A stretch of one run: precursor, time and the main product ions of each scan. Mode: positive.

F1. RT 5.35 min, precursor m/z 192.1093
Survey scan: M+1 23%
147.1086, 100; 192.1085, 99; 98.9845, 26; 43.0175, 17; 103.9689, 17; 110.0628, 17; 119.0531, 17; 125.0111, 17; 146.1029, 17; 149.0582, 17; 174.0992, 17; 48.9556, 9; 60.0838, 9; 65.8820, 9; 71.0701, 9; 75.1018, 9; 86.1040, 9; 88.0423, 9; 122.0652, 9; 124.0623, 9; 132.0528, 9; 145.0888, 9; 157.0008, 9; 173.0697, 9; 184.0888, 9; 190.0881, 9; 138.1553, 7; 139.1449, 7

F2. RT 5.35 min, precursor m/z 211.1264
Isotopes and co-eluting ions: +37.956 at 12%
109.0786, 100; 124.0951, 27; 68.0544, 13; 108.0463, 13; 80.0525, 9; 82.0656, 9; 83.0616, 9; 166.1045, 9; 41.0397, 4; 42.0378, 4; 56.0524, 4; 65.0383, 4; 81.0464, 4; 84.0559, 4; 87.1111, 4; 89.0805, 4; 93.0160, 4; 94.0490, 4; 94.8822, 4; 95.0452, 4; 107.0770, 4; 109.9846, 4; 116.0090, 4; 120.0904, 4; 123.0453, 4; 135.0689, 4; 148.0869, 4; 176.1189, 4

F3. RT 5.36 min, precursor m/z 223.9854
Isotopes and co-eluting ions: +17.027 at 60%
45.0344, 100; 79.0547, 100; 122.0310, 100; 57.0309, 50; 59.0491, 50; 61.0298, 50; 68.0509, 50; 73.0349, 50; 86.0597, 50; 89.0287, 50; 93.0784, 50; 94.0395, 50; 100.0233, 50; 100.9729, 50; 103.0181, 50; 108.0580, 50; 109.0889, 50; 112.0175, 50; 119.0592, 50; 124.1014, 50; 128.0701, 50; 131.0760, 50; 137.0919, 50; 149.0462, 50; 151.8334, 50; 156.1040, 50; 166.8099, 50; 175.1225, 50

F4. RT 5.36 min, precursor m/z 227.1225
84.0817, 100; 98.0708, 20; 40.9668, 14; 70.0666, 14; 110.0701, 14; 124.0920, 14; 130.0531, 14; 136.0883, 14; 149.0788, 14; 153.0724, 14; 56.0524, 7; 64.8831, 7; 69.0528, 7; 85.0251, 7; 92.0198, 7; 93.0459, 7; 95.0671, 7; 96.0825, 7; 98.9789, 7; 103.0110, 7; 107.0625, 7; 108.0638, 7; 113.0104, 7; 114.9022, 7; 125.0473, 7; 131.9253, 7; 135.0509, 7; 144.9196, 7

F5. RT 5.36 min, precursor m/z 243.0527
74.0242, 100; 84.0469, 100; 85.0808, 100; 88.0409, 100; 100.9800, 100; 110.0731, 100; 116.0378, 100; 124.0795, 100; 40.9605, 50; 48.9743, 50; 53.0467, 50; 55.0541, 50; 70.0678, 50; 72.0915, 50; 82.0706, 50; 83.0642, 50; 89.0964, 50; 98.0667, 50; 112.0220, 50; 119.0822, 50; 129.0150, 50; 139.1001, 50; 140.0232, 50; 141.0512, 50; 151.0569, 50; 161.0806, 50; 162.0273, 50; 163.0845, 50

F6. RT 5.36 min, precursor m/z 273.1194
123.0578, 100; 141.0662, 100; 45.0391, 25; 56.9577, 25; 70.0643, 25; 71.0133, 25; 78.9148, 25; 81.0439, 25; 96.0466, 25; 98.9748, 25; 103.0666, 25; 103.9503, 25; 108.0872, 25; 112.0756, 25; 120.0796, 25; 122.0201, 25; 134.8207, 25; 142.0913, 25; 154.9403, 25; 165.8221, 25; 173.0660, 25; 174.7879, 25; 213.9991, 25; 227.0794, 25; 235.0840, 25; 246.8329, 25; 252.8304, 25; 260.1633, 25

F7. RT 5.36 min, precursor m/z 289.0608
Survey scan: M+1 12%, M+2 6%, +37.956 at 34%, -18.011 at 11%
186.0312, 100; 140.0199, 99; 243.0520, 71; 158.0273, 47; 112.0280, 36; 197.0466, 36; 70.0666, 18; 168.0209, 18; 175.1281, 18; 214.0218, 18; 215.0716, 18; 40.9659, 9; 57.0755, 9; 72.0808, 9; 84.0495, 9; 85.0717, 9; 87.0573, 9; 90.0540, 9; 95.9035, 9; 114.1006, 9; 116.0227, 9; 118.0844, 9; 122.0232, 9; 128.0129, 9; 129.1363, 9; 130.0547, 9; 136.0785, 9; 169.0591, 9

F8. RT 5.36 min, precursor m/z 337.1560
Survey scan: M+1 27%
154.0930, 100; 182.0883, 80; 158.0821, 32; 40.9623, 16; 72.0855, 16; 73.0445, 16; 78.9873, 16; 81.0616, 16; 110.0288, 16; 137.0425, 16; 140.0665, 16; 148.0578, 16; 156.9251, 16; 168.8125, 16; 186.0274, 16; 188.9891, 16; 190.1811, 16; 202.0373, 16; 215.0407, 16; 217.1417, 16; 226.8698, 16; 227.0392, 16; 229.0745, 16; 238.0670, 16; 243.0608, 16; 246.0343, 16; 249.0858, 16; 253.1076, 16

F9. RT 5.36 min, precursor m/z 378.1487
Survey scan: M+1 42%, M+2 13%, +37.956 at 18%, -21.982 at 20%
70.0678, 100; 76.0230, 100; 217.1396, 80; 174.0659, 60; 40.9614, 40; 120.0843, 40; 146.0706, 40; 170.0381, 40; 179.1137, 40; 231.0911, 40; 233.0715, 40; 71.0334, 20; 81.9790, 20; 84.0443, 20; 98.9412, 20; 116.0196, 20; 125.9872, 20; 130.0499, 20; 135.0836, 20; 148.0475, 20; 162.0220, 20; 194.0868, 20; 204.1965, 20; 216.8974, 20; 218.1618, 20; 243.0455, 20; 245.0609, 20; 262.7858, 20

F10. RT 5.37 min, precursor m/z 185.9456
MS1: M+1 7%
85.0004, 100; 64.9714, 75; 125.0912, 50; 126.0977, 50; 168.1102, 50; 55.0239, 25; 62.9919, 25; 67.0587, 25; 70.0631, 25; 93.0567, 25; 95.0904, 25; 96.0549, 25; 99.0545, 25; 102.9725, 25; 109.0448, 25; 111.0528, 25; 112.0086, 25; 113.0507, 25; 123.0718, 25; 124.0482, 25; 127.0099, 25; 144.0698, 25; 160.0388, 25; 122.9362, 21; 126.8801, 21; 127.9143, 21; 129.1060, 21; 129.9745, 21

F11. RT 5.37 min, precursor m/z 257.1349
147.9774, 100; 110.0760, 90; 156.0811, 25; 74.0617, 15; 70.0655, 10; 98.9789, 10; 100.8995, 10; 119.9426, 10; 122.0807, 10; 55.9808, 5; 68.9652, 5; 95.0616, 5; 109.1006, 5; 113.0193, 5; 119.1574, 5; 125.0504, 5; 139.0338, 5; 154.9350, 5; 158.0874, 5; 160.8862, 5; 165.9904, 5; 166.0973, 5; 167.0986, 5; 183.0834, 5; 193.1091, 5; 201.1553, 5; 225.1036, 5; 239.1220, 5

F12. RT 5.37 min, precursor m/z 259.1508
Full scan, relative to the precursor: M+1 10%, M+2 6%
70.0666, 100; 175.1243, 58; 116.0756, 27; 60.0555, 26; 130.1011, 16; 112.0904, 12; 114.1036, 12; 158.0962, 12; 201.1095, 12; 71.0749, 8; 72.0843, 8; 110.0760, 8; 113.0776, 8; 115.0935, 8; 128.0081, 8; 147.9809, 8; 171.1044, 8; 44.0626, 4; 55.0562, 4; 56.9609, 4; 82.9617, 4; 85.0302, 4; 86.0949, 4; 87.0586, 4; 98.0527, 4; 98.9817, 4; 102.0561, 4; 108.8879, 4

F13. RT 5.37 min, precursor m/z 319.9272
135.9326, 100; 163.9669, 60; 40.9605, 40; 84.0817, 40; 147.9809, 40; 188.0782, 40; 210.8978, 40; 227.9315, 40; 70.0678, 20; 72.0819, 20; 77.9316, 20; 95.8580, 20; 116.0741, 20; 130.0691, 20; 132.0851, 20; 133.0738, 20; 133.9507, 20; 145.9619, 20; 159.1033, 20; 167.0114, 20; 170.0729, 20; 175.1206, 20; 184.8772, 20; 213.0791, 20; 217.9916, 20; 221.9435, 20; 241.8659, 20; 279.0596, 20

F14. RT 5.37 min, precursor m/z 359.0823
240.1140, 100; 223.0839, 40; 84.0817, 20; 98.0945, 20; 130.0146, 20; 133.9361, 20; 165.9687, 20; 170.0472, 20; 232.8119, 20; 234.1691, 20; 236.0827, 20; 242.0517, 20; 251.0770, 20; 285.1495, 20; 290.0257, 20; 322.3094, 20; 324.0932, 20; 330.1503, 20; 342.1104, 20; 342.2222, 20; 344.1435, 20; 59.0350, 17; 263.8347, 17; 266.0674, 17; 267.1299, 17; 267.2792, 17; 267.7136, 17; 268.1115, 17

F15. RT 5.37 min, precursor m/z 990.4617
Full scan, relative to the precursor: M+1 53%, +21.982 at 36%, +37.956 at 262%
990.4759, 100; 155.0890, 15; 187.9453, 10; 66.0623, 5; 84.8696, 5; 132.0108, 5; 154.9350, 5; 185.9488, 5; 205.8445, 5; 210.9693, 5; 219.0282, 5; 225.7492, 5; 311.1251, 5; 318.7492, 5; 324.3007, 5; 380.1272, 5; 392.2929, 5; 398.3031, 5; 404.1104, 5; 412.7302, 5; 423.7985, 5; 456.1186, 5; 498.9748, 5; 499.5934, 5; 502.7553, 5; 547.1981, 5; 557.0486, 5; 581.0883, 5

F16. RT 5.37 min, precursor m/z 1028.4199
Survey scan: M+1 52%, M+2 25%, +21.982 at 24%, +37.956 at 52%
1028.4279, 100; 990.4626, 8; 60.0217, 1; 180.2044, 1; 184.9039, 1; 185.9392, 1; 205.0509, 1; 266.9392, 1; 306.1722, 1; 325.3823, 1; 350.6896, 1; 357.2707, 1; 448.0626, 1; 463.8922, 1; 493.1403, 1; 496.0595, 1; 502.5348, 1; 529.5800, 1; 550.8863, 1; 736.4905, 1; 758.7311, 1; 769.7922, 1; 818.0775, 1; 835.0472, 1; 849.9525, 1; 863.2009, 1; 869.3019, 1; 938.8906, 1

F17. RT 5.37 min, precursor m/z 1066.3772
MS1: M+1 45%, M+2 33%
1066.3727, 100; 1028.4143, 28; 83.9799, 3; 185.9450, 3; 199.0263, 3; 202.1832, 3; 252.9824, 3; 311.1003, 3; 317.9443, 3; 375.0370, 3; 430.8260, 3; 458.0897, 3; 564.2729, 3; 622.2491, 3; 648.5261, 3; 660.3218, 3; 711.4586, 3; 741.0475, 3; 750.4387, 3; 760.9237, 3; 834.8320, 3; 857.8168, 3; 859.4723, 3; 859.8431, 3; 919.2715, 3; 932.3651, 3; 1001.2395, 3; 1004.2880, 3

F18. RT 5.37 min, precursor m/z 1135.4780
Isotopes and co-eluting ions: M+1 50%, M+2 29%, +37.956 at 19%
1135.4800, 100; 1066.3773, 6; 515.2603, 1; 1026.3378, 1; 217.0630, 1; 279.0714, 1; 305.8011, 1; 324.2400, 1; 325.3290, 1; 334.2127, 1; 353.2127, 1; 378.8569, 1; 471.7223, 1; 472.4765, 1; 487.2688, 1; 525.2679, 1; 533.8186, 1; 559.1336, 1; 567.1710, 1; 596.6976, 1; 598.0681, 1; 608.3747, 1; 631.8070, 1; 631.9448, 1; 650.6824, 1; 660.1954, 1; 672.0671, 1; 689.0526, 1

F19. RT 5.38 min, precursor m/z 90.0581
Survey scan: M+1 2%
44.0523, 100

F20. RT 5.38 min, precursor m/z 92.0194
44.0514, 100

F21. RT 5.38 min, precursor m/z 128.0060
55.0551, 100; 82.0693, 82; 56.9651, 23; 40.9587, 8; 42.0323, 8; 43.0295, 8; 44.0533, 8; 46.0491, 8; 56.0513, 8; 69.0504, 8; 79.9883, 8; 86.0623, 8; 110.0524, 8; 44.9391, 7; 53.9192, 7; 54.9374, 7; 59.9314, 7; 60.8959, 7; 63.0287, 7; 63.9458, 7; 65.0949, 7; 66.0429, 7; 72.0163, 7; 72.9171, 7; 73.9710, 7; 74.9679, 7; 80.9414, 7; 81.9001, 7

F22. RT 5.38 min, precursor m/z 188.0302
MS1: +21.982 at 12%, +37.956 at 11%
68.0520, 100; 86.0623, 97; 98.9775, 45; 58.0650, 11; 40.9614, 7; 71.0701, 7; 72.0855, 7; 56.9662, 5; 70.0678, 5

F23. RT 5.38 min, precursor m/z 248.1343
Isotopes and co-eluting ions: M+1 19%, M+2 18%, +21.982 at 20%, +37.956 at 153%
74.0605, 100; 130.0514, 99; 98.9775, 83; 84.0469, 51; 101.0703, 51; 56.0523, 39; 56.9651, 26; 119.0868, 26; 128.0064, 26; 147.0846, 26; 170.0526, 26; 71.9519, 13; 72.0795, 13; 85.0354, 13; 108.9729, 13; 109.9757, 13; 117.0010, 13; 118.9350, 13; 132.0770, 13; 137.0638, 13; 142.0392, 13; 151.1121, 13; 188.0184, 13; 204.2245, 13; 205.1796, 13; 206.2116, 13; 217.8629, 13; 229.8982, 13

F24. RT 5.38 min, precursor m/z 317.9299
133.9328, 100; 161.9664, 65; 128.0080, 20; 148.0868, 20; 182.8875, 20; 208.8963, 20; 209.9070, 20; 211.0815, 20; 217.0463, 20; 69.0317, 10; 74.0218, 10; 90.0553, 10; 98.9845, 10; 147.0931, 10; 164.7975, 10; 165.0736, 10; 165.8329, 10; 170.0765, 10; 180.1854, 10; 225.9350, 10; 286.2350, 10; 196.1971, 9; 196.9124, 9; 197.0208, 9; 197.1550, 9; 197.9491, 9; 198.1132, 9; 198.9409, 9

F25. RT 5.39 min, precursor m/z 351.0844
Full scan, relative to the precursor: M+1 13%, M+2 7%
351.0816, 100; 201.9353, 40; 203.9334, 40; 47.9101, 20; 86.0570, 20; 90.0540, 20; 99.1020, 20; 133.9360, 20; 141.0177, 20; 156.8141, 20; 181.9858, 20; 186.9639, 20; 193.1051, 20; 195.1866, 20; 199.0361, 20; 202.0792, 20; 241.7762, 20; 299.2305, 20; 310.2059, 20; 316.0700, 20; 336.1087, 20; 344.1903, 20; 244.9750, 17; 246.0848, 17; 247.0536, 17; 249.0812, 17; 255.0384, 17; 256.7425, 17

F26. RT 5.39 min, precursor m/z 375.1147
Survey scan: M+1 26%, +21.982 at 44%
70.0642, 100; 199.1094, 100; 41.9085, 50; 58.9508, 50; 96.0452, 50; 128.9926, 50; 134.0450, 50; 142.9569, 50; 162.1185, 50; 167.1203, 50; 178.0469, 50; 185.0434, 50; 241.1145, 50; 242.1566, 50; 250.2448, 50; 256.9723, 50; 260.2606, 50; 267.1940, 50; 302.1183, 50; 316.1599, 50; 344.3076, 50; 353.0118, 50; 360.8576, 50; 364.3661, 50; 240.1967, 43; 240.9269, 43; 243.2929, 43; 252.7365, 43

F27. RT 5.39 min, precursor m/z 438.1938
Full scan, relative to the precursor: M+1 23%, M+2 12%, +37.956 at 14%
438.1874, 100; 132.0673, 11; 147.0846, 11; 367.1506, 11; 56.9428, 5; 70.0678, 5; 90.0553, 5; 144.0883, 5; 161.0591, 5; 177.8913, 5; 267.0539, 5; 351.2686, 5; 353.6776, 5; 391.7779, 5; 409.7945, 5; 420.1723, 5; 421.1696, 5; 286.1256, 5; 286.9320, 5; 287.9709, 5; 288.2261, 5; 290.0160, 5; 291.0796, 5; 297.2767, 5; 322.9858, 5; 328.9638, 5; 329.0709, 5; 329.8999, 5

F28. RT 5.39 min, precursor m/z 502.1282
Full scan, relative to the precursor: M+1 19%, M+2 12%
258.0615, 100; 243.0519, 43; 155.0329, 41; 324.0602, 27; 140.0265, 20; 183.0301, 20; 399.0915, 20; 142.0359, 13; 169.0443, 13; 184.0715, 13; 201.9993, 13; 209.0629, 13; 212.0586, 13; 213.0236, 13; 240.0551, 13; 245.0740, 13; 296.0688, 13; 352.0645, 13; 438.1874, 13; 59.0296, 7; 70.0678, 7; 77.0298, 7; 171.9953, 7; 174.0083, 7; 201.0397, 7; 204.7751, 7; 207.9832, 7; 213.1446, 7

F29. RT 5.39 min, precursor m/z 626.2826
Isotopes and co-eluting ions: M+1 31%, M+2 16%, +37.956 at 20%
626.2764, 100; 41.9531, 3; 225.8716, 3; 258.0660, 3; 624.3329, 3; 47.9490, 2; 75.0774, 2; 98.8908, 2; 132.8518, 2; 165.9686, 2; 173.9656, 2; 178.9857, 2; 185.9430, 2; 221.0900, 2; 229.8514, 2; 268.2380, 2; 285.8665, 2; 295.1193, 2; 312.3457, 2; 325.1413, 2; 326.2141, 2; 355.4188, 2; 358.2009, 2; 369.8538, 2; 384.3832, 2; 393.0948, 2; 399.0915, 2; 407.6607, 2

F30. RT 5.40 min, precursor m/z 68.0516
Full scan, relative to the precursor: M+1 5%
68.0498, 100; 41.0397, 40; 42.0360, 20; 55.4009, 20; 58.7341, 20; 59.3800, 20; 40.0242, 17; 41.4512, 17; 42.9733, 17; 43.9647, 17; 45.9948, 17; 47.0116, 17; 50.0144, 17; 50.9360, 17; 54.0380, 17; 55.7235, 17; 56.1271, 17; 57.8746, 17; 58.0244, 17; 59.9270, 17; 60.2888, 17; 60.4132, 17; 62.2169, 17; 63.0666, 17; 64.1944, 17; 65.1188, 17; 65.5129, 17; 65.6757, 17

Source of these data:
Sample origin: Homo sapiens
MS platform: ABI Sciex 6600 TripleTOF
Strain: MCF-7
Genotype: YEATS9 knockdown
Material: breast cancer cells
Sample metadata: sample source: MCF-7 cell; chromatography: Reversed phase; ACQUITY UPLC BEH Amide (100 x 2.1mm,1.7um)
Dataset: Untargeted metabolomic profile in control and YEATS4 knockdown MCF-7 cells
